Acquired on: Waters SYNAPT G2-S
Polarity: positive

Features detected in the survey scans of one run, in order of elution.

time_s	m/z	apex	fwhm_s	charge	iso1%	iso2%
35	214.138	2.8e2	7	-	-	-
35	184.990	2.2e2	17	-	-	-
35	229.139	1.7e2	37	-	-	-
37	429.245	2.6e2	10	-	-	-
37	218.921	1.9e2	5	-	-	-
37	78.977	1.7e2	21	-	-	-
37	55.927	1.4e2	15	-	-	-
38	236.938	3.9e2	10	-	-	-
38	192.934	3.1e2	14	-	-	-
38	187.122	2.4e2	17	-	-	-
38	204.113	2.0e2	6	-	-	-
38	181.104	1.5e2	10	-	-	-
38	156.953	1.3e2	12	-	-	-
38	96.965	9.6e1	15	-	-	-
40	142.960	4.6e2	18	-	-	-
40	208.940	3.4e2	9	-	-	-
40	184.988	1.5e2	10	-	-	-
42	142.954	3.4e2	12	-	-	-
42	192.938	3.4e2	20	-	-	-
42	120.004	2.0e2	29	-	-	-
42	144.985	1.4e2	16	-	-	-
42	269.906	8.8e1	9	-	-	-
43	140.996	1.9e2	39	-	-	-
43	131.075	1.7e2	15	-	-	-
43	272.881	9.3e1	15	-	-	-
44	150.910	2.4e2	16	-	-	-
44	193.925	2.1e2	16	-	-	-
44	163.105	1.2e2	12	-	-	-
45	139.959	3.8e2	7	-	-	-
45	177.122	2.6e2	19	-	-	-
45	111.085	1.4e2	12	-	-	-
45	309.186	1.2e2	22	-	-	-
45	110.003	1.0e2	7	-	-	-
45	255.878	1.0e2	15	-	-	-
47	135.075	2.5e2	6	-	-	-
47	413.273	2.2e2	11	-	-	-
47	105.027	1.7e2	12	-	-	-
47	140.955	1.3e2	22	-	-	-
48	138.966	2.6e2	5	-	-	-
48	262.856	2.5e2	16	-	-	-
48	194.115	2.3e2	11	-	-	-
48	184.882	2.3e2	12	-	-	-
48	97.954	2.2e2	9	-	-	-
48	173.927	2.1e2	17	-	-	-
48	367.268	2.0e2	16	1	37	-
48	154.984	1.3e2	20	-	-	-
48	201.860	1.2e2	10	-	-	-
49	156.037	4.5e2	12	-	-	-
49	384.266	2.8e2	12	-	-	-
49	192.141	2.6e2	12	-	-	-
49	144.977	2.1e2	20	-	-	-
49	173.073	1.8e2	14	-	-	-
49	391.266	1.8e2	14	-	-	-
49	161.006	1.7e2	15	-	-	-
49	101.944	1.0e2	10	-	-	-
49	270.886	9.8e1	9	-	-	-
50	160.958	1.5e2	14	-	-	-
53	195.997	1.4e2	23	-	-	-
53	182.979	8.7e1	6	-	-	-
54	138.984	2.4e2	30	-	-	-
54	112.964	2.3e2	26	-	-	-
54	109.962	2.2e2	29	-	-	-
54	285.296	1.3e2	10	-	-	-
54	287.889	7.8e1	11	-	-	-
55	258.886	2.4e2	9	-	-	-
55	154.977	2.2e2	32	-	-	-
55	172.969	2.0e2	20	-	-	-
55	186.897	1.0e2	18	-	-	-
57	131.075	1.8e2	7	-	-	-
57	101.933	1.7e2	14	-	-	-
57	179.913	1.5e2	31	-	-	-
57	176.979	1.3e2	12	-	-	-
57	114.084	1.0e2	9	-	-	-
58	114.961	4.5e2	28	-	-	-
58	170.092	2.4e2	16	-	-	-
58	241.882	2.3e2	29	-	-	-
58	174.144	2.0e2	9	-	-	-
58	219.934	1.8e2	10	-	-	-
58	225.909	1.7e2	9	-	-	-
58	307.859	1.6e2	20	-	-	-
58	261.908	1.1e2	7	-	-	-
59	199.176	2.3e2	30	-	-	-
59	192.934	2.2e2	24	-	-	-
59	135.983	1.9e2	12	-	-	-
59	184.987	1.6e2	6	-	-	-
59	117.927	1.6e2	7	-	-	-
60	114.958	3.8e2	16	-	-	-
60	194.935	1.5e2	19	-	-	-
60	122.053	1.2e2	11	-	-	-
61	99.962	3.2e2	24	-	-	-
61	116.967	2.2e2	25	-	-	-
61	115.957	1.9e2	14	-	-	-
61	112.960	1.9e2	11	-	-	-
61	293.109	1.8e2	14	-	-	-
61	252.903	1.1e2	14	-	-	-
63	100.950	5.0e2	57	-	-	-
63	246.858	4.4e2	12	-	-	-
63	136.925	4.2e2	12	-	-	-
63	125.979	4.2e2	15	-	-	-
63	104.003	3.9e2	11	-	-	-
